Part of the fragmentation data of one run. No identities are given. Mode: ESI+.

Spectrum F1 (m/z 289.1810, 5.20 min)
{"mass_to_charge": [131.0918,136.0881,136.9719,147.0796,167.1086,179.0683,197.1283,197.1859,243.0791,245.0474,261.1047,263.1090,266.0096,267.9576,271.2386,273.1835,278.2499,285.1437,286.3127,287.2009,287.3147,289.1771],
 "intensity": [11,9,9,9,10,8,9,10,9,9,9,10,11,12,11,11,9,10,11,9,9,100]}

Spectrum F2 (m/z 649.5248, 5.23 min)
{"mass_to_charge": [137.0558,181.1251,318.2375,333.1958,334.2024,336.2502,337.2530,338.1772,338.2572,344.2101,355.1818,356.1885,606.1934,647.4104],
 "intensity": [4,4,6,9,6,100,36,4,5,5,28,8,4,5]}

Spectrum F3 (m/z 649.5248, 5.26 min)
{"mass_to_charge": [333.2033,336.2501,337.2543,338.2584,350.1698,353.1629,355.1843],
 "intensity": [10,100,17,6,6,5,16]}

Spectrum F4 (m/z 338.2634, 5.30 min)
{"mass_to_charge": [277.1781,336.2498],
 "intensity": [5,100]}

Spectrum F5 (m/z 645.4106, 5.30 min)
{"mass_to_charge": [236.9492,239.1695,271.1173,282.1501,300.1680,318.2445,331.1931,333.2064,335.1880,336.2481,337.2495,349.1552,351.1599,353.1907,353.2674,354.1859,355.1862,368.1488,479.5320,578.6971,627.3725,643.3815],
 "intensity": [6,6,7,6,7,8,7,12,13,100,18,8,6,12,6,6,6,6,6,7,6,7]}

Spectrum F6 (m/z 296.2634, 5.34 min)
{"mass_to_charge": [109.0984,138.0594,139.0387,163.1452,169.1602,170.1141,179.1770,180.1885,181.1650,182.1529,189.0144,197.1225,197.1912,198.1842,209.1690,223.1695,238.0717,265.1498,273.1561,277.1760,278.2487,294.2104],
 "intensity": [31,24,26,22,22,36,94,25,22,23,23,27,85,30,22,22,24,33,25,65,100,40]}

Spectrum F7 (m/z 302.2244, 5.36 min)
{"mass_to_charge": [91.0526,131.0838,133.0989,145.0998,156.0888,161.1292,173.1330,187.1462,189.0882,189.1225,195.1197,199.1100,201.1279,205.1214,213.1212,242.1989,255.1732,256.1699,259.1736,273.1823,283.2111,302.2201],
 "intensity": [42,55,40,63,35,55,33,33,32,35,43,36,40,41,42,39,35,41,42,34,49,100]}

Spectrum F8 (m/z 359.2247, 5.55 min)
{"mass_to_charge": [106.9554,143.0858,159.1125,189.0121,199.1147,207.0848,255.1700,273.1369,279.1899,280.1982,287.2316,293.8503,314.7096,325.2101,327.1313,338.9055,339.1430,340.3402,341.9025,343.2222,357.1478,359.2196],
 "intensity": [6,8,6,6,8,6,7,6,11,7,6,6,6,6,8,7,7,7,7,18,13,100]}

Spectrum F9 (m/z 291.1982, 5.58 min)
{"mass_to_charge": [113.1348,135.1157,149.0912,153.0527,159.1147,165.1614,167.1034,173.1310,179.1375,180.9910,205.1197,208.0853,209.1576,219.2062,224.1430,234.1603,244.9040,257.1830,270.1449,275.2002,289.1368,289.1725],
 "intensity": [44,44,67,41,45,38,40,42,35,40,46,40,35,35,36,35,35,39,41,100,35,85]}

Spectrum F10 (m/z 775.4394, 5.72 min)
{"mass_to_charge": [132.0598,199.0472,220.0874,236.0923,284.1062,293.2363,334.1833,336.2509,341.2152,447.2300,474.2645,501.1177,584.3423,603.2711,636.3333,660.2927,662.3409,663.3439,705.7698,722.8824,743.4634,775.4300],
 "intensity": [6,6,5,6,5,7,10,5,5,6,6,5,6,6,5,5,14,9,6,5,5,100]}

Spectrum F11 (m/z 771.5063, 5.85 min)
{"mass_to_charge": [145.1020,181.0873,220.0940,226.9484,265.1985,287.0759,294.1740,304.1397,305.1819,322.1460,376.2391,379.2176,388.2433,393.1688,459.1210,464.1928,537.2333,551.3256,619.3768,661.7504,662.3315,751.3962],
 "intensity": [31,30,28,31,28,37,28,37,36,33,36,29,32,34,29,28,31,30,30,28,100,30]}

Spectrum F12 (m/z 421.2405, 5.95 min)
{"mass_to_charge": [88.8827,146.1182,161.0186,207.0934,223.1283,247.0551,265.0919,275.1933,282.9033,301.0001,307.1988,318.2347,321.1469,321.2362,326.0161,335.1862,342.1895,359.9505,385.2456,386.6611,398.1974,419.0159],
 "intensity": [69,69,52,58,53,54,54,56,56,84,54,58,60,85,64,100,51,56,51,74,57,60]}

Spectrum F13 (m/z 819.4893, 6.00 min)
{"mass_to_charge": [160.0802,172.1345,221.0527,273.1495,321.1414,322.1484,384.1597,396.3123,421.2300,422.2341,423.2363,436.2182,469.9955,474.2856,553.2853,611.6734,736.2189,769.9276],
 "intensity": [6,4,5,5,13,6,4,4,100,25,9,5,4,4,4,5,5,5]}

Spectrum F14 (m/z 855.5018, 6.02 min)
{"mass_to_charge": [197.1366,262.0703,307.1499,307.1810,324.8811,351.1383,357.2025,447.8302,513.6702,514.2974,571.3294,585.7761,647.3605,666.3768,685.3975,690.1265,708.3785,751.7673,789.8596,798.4917,799.3693,811.0999],
 "intensity": [35,35,100,35,40,32,31,38,34,34,38,30,30,55,34,30,31,46,33,30,34,30]}

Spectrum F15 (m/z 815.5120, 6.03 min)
{"mass_to_charge": [131.0690,145.0997,159.1298,223.1726,231.1003,232.1060,295.1500,296.1711,321.1413,321.1894,421.2306,422.2275,429.2668,561.2682,623.8430,729.3230,755.0397,779.4752,780.4784,781.4685,797.4825,812.3247],
 "intensity": [10,11,11,9,9,11,10,11,15,9,100,24,9,9,10,9,9,17,15,11,13,10]}

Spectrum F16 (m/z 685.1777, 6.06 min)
{"mass_to_charge": [179.0621,197.0697,236.0863,362.2803,401.1269,403.1201,404.1235,421.1354,448.8211,474.1624,475.1610,547.2085,548.2416,569.2422,605.1962,607.1905,608.1894,649.1892,650.1918,651.1854,652.1911,664.4113],
 "intensity": [30,13,16,10,15,23,11,22,10,12,14,34,10,10,29,25,14,100,48,52,26,11]}

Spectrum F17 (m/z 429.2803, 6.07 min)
{"mass_to_charge": [109.1005,111.0451,140.0663,145.8223,188.0308,210.0885,224.0300,226.9514,261.1595,272.1198,290.1695,291.1915,317.1219,338.9094,357.0636,383.1894,394.2354,399.6800,410.3464,419.4273,427.2350,427.2766],
 "intensity": [34,45,34,37,39,52,34,55,42,57,100,71,35,37,34,71,39,45,38,41,41,39]}

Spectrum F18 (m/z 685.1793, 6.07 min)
{"mass_to_charge": [237.1527,300.1614,365.1497,403.1252,404.1293,421.1243,423.1260,447.1110,476.1461,528.8979,547.2186,548.2111,549.1972,569.2072,605.1951,606.1994,607.2001,608.2063,649.1884,650.1904,651.1855,652.1846],
 "intensity": [10,10,11,17,11,31,13,23,10,11,20,12,16,11,27,16,11,22,100,43,87,36]}

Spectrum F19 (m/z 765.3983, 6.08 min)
{"mass_to_charge": [142.0852,243.9427,249.0894,280.1347,301.1311,336.1532,348.8598,355.1894,356.1691,429.2837,433.2018,434.2136,435.2133,439.2002,459.1555,581.2716,603.1782,666.3118,667.3018,699.4022,741.0178,762.9362],
 "intensity": [25,21,27,22,25,45,30,21,23,22,100,43,21,25,23,36,22,32,21,26,23,22]}

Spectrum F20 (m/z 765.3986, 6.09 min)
{"mass_to_charge": [133.1025,138.0524,138.0758,183.1152,216.1054,218.1290,285.2377,290.1428,337.1564,397.0618,407.2837,411.3264,433.2098,434.2091,504.7953,518.1730,539.2559,555.2255,572.2658,581.2578,582.2672,610.3110],
 "intensity": [19,20,22,21,20,18,18,18,22,17,18,18,100,31,22,25,18,22,18,97,27,21]}

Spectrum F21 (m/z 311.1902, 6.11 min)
{"mass_to_charge": [107.0829,109.0609,143.9941,156.1063,168.9895,247.8939,249.1458,259.1177,270.0696,274.1638,287.1097,292.2655,293.2104,294.2083,308.1865,309.1304,309.2409],
 "intensity": [38,40,41,46,63,47,57,40,47,42,54,51,64,48,37,100,73]}

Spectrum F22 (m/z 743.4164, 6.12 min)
{"mass_to_charge": [116.0686,120.0772,125.0622,209.1373,216.1003,217.1034,218.1128,233.1349,246.1065,268.1730,287.1196,303.1664,331.1654,340.1779,385.2496,413.2433,430.2326,431.2388,432.2393,528.3059,529.3027,632.3189],
 "intensity": [22,12,15,12,79,24,12,13,28,17,12,12,17,11,28,13,100,61,14,77,49,14]}

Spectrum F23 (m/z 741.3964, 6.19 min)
{"mass_to_charge": [105.0659,107.0109,138.0526,147.1135,161.0944,306.8606,312.1590,314.1625,332.1614,357.1767,409.2106,410.2110,513.7928,528.3171,541.1718,554.7339,557.2605,558.2652,561.3492,680.3690,726.4083,729.4746],
 "intensity": [23,20,23,18,24,19,27,20,18,18,100,45,17,20,18,18,38,30,19,19,17,19]}

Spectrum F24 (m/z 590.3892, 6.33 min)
{"mass_to_charge": [142.9427,221.1108,222.9049,242.9330,276.0684,286.1850,317.2172,355.8793,363.1703,411.1848,430.2278,440.2429,483.8650,504.3018,505.3097,518.3495,522.2626,533.2728,547.4718,586.3972,587.3458,588.3389],
 "intensity": [32,30,30,41,35,43,34,30,31,36,31,41,33,39,30,42,36,34,33,30,100,39]}

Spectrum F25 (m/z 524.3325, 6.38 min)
{"mass_to_charge": [109.0654,116.0533,129.0714,131.0803,132.0551,135.0795,135.1146,144.0930,149.0947,149.1293,159.1172,195.1037,203.1422,217.1626,273.1843,318.8571,319.2264,452.7419,486.3906,491.7380,505.4365,522.4089],
 "intensity": [42,27,29,30,27,100,53,34,43,41,40,50,27,30,33,29,76,30,35,27,30,89]}

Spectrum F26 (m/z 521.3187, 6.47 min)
{"mass_to_charge": [109.0711,141.0665,165.1817,217.1538,225.1420,228.1053,241.1061,273.1778,297.1168,315.3587,319.2224,335.2072,341.1806,359.1785,373.3564,417.2913,445.7682,469.2144,486.3952,493.2659,517.3118,519.3237],
 "intensity": [56,63,57,65,63,60,65,67,60,71,81,59,60,100,75,73,60,68,59,72,88,57]}

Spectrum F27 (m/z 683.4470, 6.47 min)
{"mass_to_charge": [110.0336,155.1725,197.1251,228.1564,242.1270,255.1707,257.0709,330.1648,343.2130,379.1513,381.1226,389.1846,401.2644,411.3259,419.1330,482.3150,567.7650,570.7805,598.2938,636.8292,651.1757,680.4554],
 "intensity": [46,39,45,43,51,42,40,47,45,43,45,53,48,55,39,100,42,44,45,48,48,44]}

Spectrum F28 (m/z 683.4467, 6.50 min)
{"mass_to_charge": [100.0752,121.1033,139.0834,140.0851,142.0860,147.1133,186.1523,218.1173,255.1720,309.1587,337.1857,369.3987,386.1755,401.1255,405.3300,409.2855,482.3271,508.2446,524.3577,605.2045,681.2303,681.3903],
 "intensity": [39,52,41,48,70,37,45,37,72,36,39,47,44,37,44,68,83,39,44,53,37,100]}

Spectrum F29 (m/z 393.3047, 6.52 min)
{"mass_to_charge": [128.0627,154.0393,177.0419,196.1570,205.0304,222.0769,234.9041,255.0871,263.0444,263.1025,264.9265,284.0021,304.2093,309.1552,311.0583,318.1257,324.2179,331.1859,343.1508,355.1292,355.2567,391.1470],
 "intensity": [63,62,58,67,82,67,60,80,58,78,58,88,65,67,78,92,70,100,68,87,67,70]}

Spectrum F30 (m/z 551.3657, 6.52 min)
{"mass_to_charge": [123.0782,125.0601,147.1182,197.1143,200.0959,205.1273,245.1127,277.1743,301.1365,303.1410,341.1995,348.2688,363.1859,388.2395,465.2533,489.2171,515.1013,548.2106,548.3250,549.0569,549.2154,549.3259],
 "intensity": [31,35,35,34,32,38,50,32,40,34,31,33,32,38,52,32,32,100,45,49,78,35]}

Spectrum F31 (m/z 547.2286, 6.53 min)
{"mass_to_charge": [137.0953,145.0446,152.1037,158.9592,205.1187,238.1303,245.1204,251.1637,267.0884,283.1675,293.9012,302.1300,309.2153,325.0857,359.1795,377.7115,408.1317,415.1419,504.2322,506.0304,529.3633,545.4253],
 "intensity": [21,20,25,19,20,20,24,20,24,19,20,20,100,19,21,22,25,21,21,20,20,25]}

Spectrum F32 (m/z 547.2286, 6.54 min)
{"mass_to_charge": [105.0311,135.0823,152.0718,152.1069,154.0788,205.1202,206.1490,226.9521,237.0657,245.1160,250.9334,279.1227,279.1559,285.0864,309.2152,325.0964,359.1839,374.1380,409.2833,448.9091,509.9869,512.3223],
 "intensity": [55,53,52,57,50,73,55,51,51,76,51,58,60,58,100,51,51,50,68,57,60,53]}

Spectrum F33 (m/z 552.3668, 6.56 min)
{"mass_to_charge": [127.0332,205.1314,246.1183,258.2757,259.1176,262.1541,271.1435,274.1539,286.1089,296.1711,299.1482,315.1082,432.1955,455.8686,465.4330,487.0490,547.8542,548.2130,549.2148,549.2756,549.3437,550.2175],
 "intensity": [15,15,17,13,14,12,12,18,12,13,13,12,14,13,13,13,14,14,100,13,15,43]}

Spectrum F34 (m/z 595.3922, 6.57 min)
{"mass_to_charge": [135.1122,139.0714,181.1407,217.0688,222.1091,243.1129,244.1225,252.8853,254.1307,285.1902,336.2611,349.1825,368.1865,446.8235,475.6645,483.3394,495.3014,523.2759,530.2617,577.8683,581.2607,593.2883],
 "intensity": [69,97,64,85,64,84,75,84,70,80,100,66,64,82,62,92,66,66,72,72,66,80]}

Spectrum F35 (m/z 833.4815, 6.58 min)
{"mass_to_charge": [181.0871,217.1245,220.9272,287.0419,289.9153,333.1782,343.1221,437.2411,491.2549,516.2666,523.2784,583.3137,584.3064,585.3178,623.3335,647.2280,653.3180,654.3226,737.9962,760.5066,798.1307,815.4705],
 "intensity": [35,38,37,35,34,74,59,38,36,36,60,100,49,36,51,36,70,59,37,36,46,75]}

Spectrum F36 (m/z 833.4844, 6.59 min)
{"mass_to_charge": [123.0802,165.0845,196.1318,218.1119,258.0757,273.1231,333.1758,343.1242,352.2092,371.2176,420.2085,438.2209,462.2220,463.2453,523.2738,524.2812,525.2794,583.3019,653.3170,654.3228,802.4454,815.4434],
 "intensity": [12,13,23,20,13,12,58,21,13,13,21,49,14,13,26,16,24,28,100,28,13,16]}

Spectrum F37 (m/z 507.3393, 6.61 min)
{"mass_to_charge": [133.0565,141.0502,142.0566,155.0671,175.0822,182.9321,183.0990,195.1157,200.0789,200.0986,219.1295,251.1510,273.1205,288.9337,306.8462,310.1462,381.1769,421.2203,422.2074,425.2022,444.1062,455.5584],
 "intensity": [46,55,89,47,53,52,54,56,51,67,60,47,100,56,49,67,49,62,51,65,55,61]}

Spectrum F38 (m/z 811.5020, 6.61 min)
{"mass_to_charge": [196.1326,197.1345,211.1484,233.1532,259.1625,266.1588,299.1954,300.1958,349.1830,368.8747,398.1372,414.2580,415.2668,501.3068,592.9901,678.4074,679.4105,680.4199,696.4273,697.4020,793.4750,811.4977],
 "intensity": [100,26,11,10,11,12,24,12,11,10,10,17,14,10,10,19,14,11,22,11,16,10]}

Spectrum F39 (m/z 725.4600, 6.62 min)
{"mass_to_charge": [158.0820,171.1151,214.1349,226.9446,234.1095,247.9221,263.1443,266.1523,309.1935,356.1875,382.1962,384.2379,386.8367,419.1865,437.2541,526.2688,592.3021,598.3349,599.3508,612.3545,613.3625,616.5863],
 "intensity": [25,27,25,25,40,36,28,25,27,25,28,25,25,25,25,27,33,100,28,25,39,24]}

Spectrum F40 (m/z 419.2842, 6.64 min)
{"mass_to_charge": [107.0891,124.9956,142.0580,146.0940,149.0291,156.9879,166.0964,188.0635,199.1426,210.1058,253.1105,253.8901,287.0896,293.1324,319.1738,320.2236,327.1452,333.1743,379.1945,396.1899,401.3049,402.2624],
 "intensity": [100,73,79,69,58,65,71,65,61,68,61,85,71,79,68,71,63,74,66,74,60,74]}

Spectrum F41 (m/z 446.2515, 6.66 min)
{"mass_to_charge": [95.0507,95.0818,175.1166,225.1664,241.0985,249.0611,254.1661,293.0693,318.0903,347.1666,349.2353,361.0197,365.2904,368.1719,370.3558,371.0571,372.6921,375.1977,376.0000,381.8425,390.3012,441.4095],
 "intensity": [73,83,78,78,100,70,63,62,68,70,70,95,72,92,62,98,98,62,78,78,62,70]}

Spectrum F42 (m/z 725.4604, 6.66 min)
{"mass_to_charge": [207.1562,250.0862,274.1403,288.9305,366.1240,394.9747,419.1909,433.3510,490.2540,491.2461,501.2929,502.3033,532.2308,582.3469,598.0476,598.3455,599.3442,600.3520,601.3431,612.3612,613.3659,614.3610],
 "intensity": [5,6,8,6,5,6,5,5,7,5,9,5,5,5,5,100,41,13,5,36,16,6]}

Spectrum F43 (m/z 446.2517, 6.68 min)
{"mass_to_charge": [431.9588],
 "intensity": [100]}

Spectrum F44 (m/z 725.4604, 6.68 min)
{"mass_to_charge": [135.1283,196.1342,234.1050,247.1356,274.1389,334.1700,347.1917,350.1611,375.2413,387.2169,419.1816,488.2655,501.3055,515.3061,598.3441,599.3454,600.3525,611.3748,612.3612,613.3630,614.3590,722.3873],
 "intensity": [5,5,7,7,17,5,5,6,7,9,7,6,7,8,100,32,10,11,40,13,7,8]}

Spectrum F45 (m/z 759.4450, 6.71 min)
{"mass_to_charge": [178.0729,273.1488,274.1390,286.1036,349.1001,363.1619,381.1724,429.2613,472.1584,484.3542,522.2568,549.3060,630.3683,632.3278,643.9094,646.3433,646.4523,646.5367,647.3448,648.3521,660.4025,693.4725],
 "intensity": [9,9,22,11,10,9,11,9,8,9,11,14,8,12,10,100,11,8,38,20,8,11]}

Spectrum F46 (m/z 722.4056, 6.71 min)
{"mass_to_charge": [141.0521,234.1081,234.1565,271.0967,306.1031,344.1458,347.2135,350.2017,361.1317,361.2112,369.3515,419.1811,456.7515,535.8531,598.3427,599.3387,600.3470,610.9385,612.3542,613.3483,636.3007,672.8796],
 "intensity": [9,13,9,9,9,10,9,10,9,11,9,13,9,10,100,20,9,9,37,10,11,10]}

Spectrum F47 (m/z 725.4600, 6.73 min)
{"mass_to_charge": [182.0758,184.0802,210.1465,260.1432,261.1297,333.1983,343.1461,369.2141,375.2448,382.2148,387.0041,425.3613,452.2329,598.3471,599.3354,600.4420,612.3735,614.3727,615.3746,652.7989,722.3895,723.3914],
 "intensity": [23,12,11,10,11,12,10,11,20,14,10,11,10,51,14,10,12,10,11,10,100,80]}

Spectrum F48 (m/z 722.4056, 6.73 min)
{"mass_to_charge": [201.1129,210.1380,269.1604,285.9770,287.1933,360.1671,375.2498,418.8759,419.1839,431.2846,435.1829,450.2165,451.2165,453.8597,495.5932,502.3152,513.2134,571.7836,598.3426,599.3513,601.0956,612.3590],
 "intensity": [27,28,30,29,26,28,47,26,37,26,31,100,29,26,29,27,29,32,59,36,28,55]}

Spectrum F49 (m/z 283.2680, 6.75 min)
{"mass_to_charge": [111.1140,139.1206,151.1501,167.1056,192.1050,211.2023,217.1302,230.1085,237.0805,243.1499,247.2379,250.1642,252.1513,264.1683,264.8934,265.2661,269.1115,271.1167,281.1308],
 "intensity": [100,62,44,63,61,56,58,67,59,63,81,52,51,46,44,75,53,70,70]}

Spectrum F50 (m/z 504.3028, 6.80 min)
{"mass_to_charge": [127.0375,136.0601,144.0632,166.0460,173.0496,231.1092,273.0901,287.1431,319.1946,353.8846,361.2500,367.2286,385.2642,407.7493,421.2241,439.3204,445.2672,451.1972,467.7928,502.7488],
 "intensity": [66,76,63,95,59,73,63,61,100,64,59,63,66,83,66,59,53,68,78,61]}

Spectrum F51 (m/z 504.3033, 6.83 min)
{"mass_to_charge": [145.0970,162.1237,205.1639,213.1629,229.0079,235.0958,239.1444,258.0961,259.0851,293.2116,301.2132,333.8091,357.1943,362.2277,390.8706,421.8591,423.1088,444.2680,457.9780,473.2755,479.5180,499.7450],
 "intensity": [90,87,64,67,72,82,67,90,69,71,66,72,74,64,93,100,74,79,72,82,75,84]}

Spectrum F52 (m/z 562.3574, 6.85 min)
{"mass_to_charge": [94.0712,95.0001,155.0733,223.0849,227.0154,250.1385,263.1227,322.1671,347.9600,354.2056,376.2154,394.6733,405.2358,406.2369,410.2165,421.2505,422.2657,428.7015,462.2988,476.3072,495.1906,501.9412],
 "intensity": [23,24,31,27,38,39,23,24,31,25,24,25,100,25,24,23,24,27,25,28,25,27]}

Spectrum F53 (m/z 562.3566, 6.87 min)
{"mass_to_charge": [158.9640,173.0732,177.0972,179.1453,210.1574,226.9483,243.1471,267.1564,288.9218,291.1628,291.1944,301.0063,309.1793,321.2854,347.1438,405.2373,406.2410,413.7110,509.2810,520.7354,560.3211,560.8010],
 "intensity": [55,48,47,50,75,55,59,49,55,63,59,52,85,55,50,60,100,48,54,50,63,50]}

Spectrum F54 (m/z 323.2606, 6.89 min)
{"mass_to_charge": [98.9968,109.0254,121.1075,125.1325,126.0881,136.0856,147.1180,165.0513,170.1167,188.1260,200.1350,222.0114,225.2196,227.9912,276.2039,293.9929,294.2793,303.1649,306.2778,321.1745,321.2002,321.2386],
 "intensity": [21,25,22,25,22,21,21,24,22,28,22,22,46,22,22,22,25,23,49,30,100,75]}

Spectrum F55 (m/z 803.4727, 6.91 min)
{"mass_to_charge": [149.0969,161.0940,181.1407,234.1071,274.1402,289.1601,345.1737,394.8079,419.2262,534.3487,548.2916,575.3212,580.2947,615.3458,623.8323,657.3641,676.3514,677.3583,678.3602,690.3962,700.1485,766.0109],
 "intensity": [11,13,11,12,18,13,16,12,11,12,11,14,11,11,11,11,100,27,25,12,12,11]}

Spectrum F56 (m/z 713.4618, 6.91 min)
{"mass_to_charge": [167.0749,226.9467,237.1481,272.7810,365.2023,385.2564,419.1942,424.8981,429.1426,446.6974,483.3133,492.2586,545.3176,582.7590,588.2540,600.3608,601.3639,603.3726,620.8234,631.5114,698.3906,709.3103],
 "intensity": [21,17,19,23,25,22,26,19,24,18,18,17,17,18,17,100,63,17,17,20,17,19]}

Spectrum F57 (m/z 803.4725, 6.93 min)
{"mass_to_charge": [135.0661,145.1020,234.1059,274.1360,363.2199,382.2195,397.0419,443.2090,465.2365,478.1992,566.9124,568.2556,579.3066,580.3063,599.7316,613.3673,613.4717,668.3718,676.3541,677.3560,678.3687,690.4012],
 "intensity": [6,6,12,10,6,6,6,6,9,6,6,9,9,8,6,8,7,6,100,33,9,8]}

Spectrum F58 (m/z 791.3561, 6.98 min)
{"mass_to_charge": [181.1246,234.1093,240.1305,349.1565,352.0432,365.1870,483.0420,489.7403,588.2540,596.3140,656.7263,659.8106,676.2564,677.2552,678.2529,678.3543,679.2516,680.2575,687.9626,739.8086,789.3387,789.4297],
 "intensity": [9,9,8,9,13,10,8,9,12,10,9,12,18,20,77,11,17,9,8,9,100,10]}

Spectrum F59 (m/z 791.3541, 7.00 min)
{"mass_to_charge": [158.9665,234.1127,235.1204,266.1358,286.0649,341.2763,351.2051,352.0785,353.0372,355.0537,459.2741,467.3453,514.2247,676.2524,677.2543,678.2547,679.2587,680.2375,681.2631,689.2670,789.3381,789.4601],
 "intensity": [8,8,8,8,9,12,9,9,8,10,8,8,8,38,17,33,32,9,8,8,100,9]}

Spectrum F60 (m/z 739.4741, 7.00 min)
{"mass_to_charge": [124.0781,168.0978,172.1188,196.0898,206.1573,234.1064,253.0658,255.1376,274.1426,317.1675,402.8608,474.3330,492.2013,504.2728,551.7598,573.7612,612.3653,613.3616,614.3721,625.3811,725.5807,737.4692],
 "intensity": [12,13,15,13,11,19,12,11,21,12,12,13,12,12,15,12,100,37,17,15,12,15]}

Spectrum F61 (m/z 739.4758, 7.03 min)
{"mass_to_charge": [121.0663,160.0425,218.1113,234.1069,235.1085,274.1389,358.2830,441.2671,450.3061,465.2399,467.3415,468.3920,488.2886,489.2875,515.3014,601.0972,612.3605,613.3649,614.3636,622.3427,625.3981,737.4384],
 "intensity": [10,10,9,13,9,13,10,9,9,9,13,10,9,14,10,9,100,52,9,11,13,10]}

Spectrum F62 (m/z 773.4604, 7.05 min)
{"mass_to_charge": [145.0134,201.0909,226.9511,249.1113,251.1573,341.2657,430.9120,448.2539,498.9053,634.8793,646.3458,647.3661,728.7857,759.3855,767.9246,769.3436,769.3875,769.4820,770.3765,770.4217,771.3646,771.4706],
 "intensity": [31,33,100,40,49,57,46,32,49,62,38,39,33,36,52,44,83,53,89,33,46,60]}

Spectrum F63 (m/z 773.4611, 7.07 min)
{"mass_to_charge": [193.0195,200.1154,255.1886,268.0889,274.1424,275.2126,303.0923,326.9074,391.4538,427.1003,430.9136,446.2015,463.1470,628.3746,646.3486,647.3433,648.3481,659.3154,684.8242,714.1268,720.7587,769.2889],
 "intensity": [31,31,34,37,60,38,31,37,38,39,34,32,32,32,100,53,40,32,33,34,40,32]}

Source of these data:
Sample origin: Cyanobacteria
Acquired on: maXis
Preparation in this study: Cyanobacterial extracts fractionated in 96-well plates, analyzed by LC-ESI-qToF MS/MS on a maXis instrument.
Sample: method: LC-ESI-qToF MS/MS, maXis
Project: Cyanobacteria
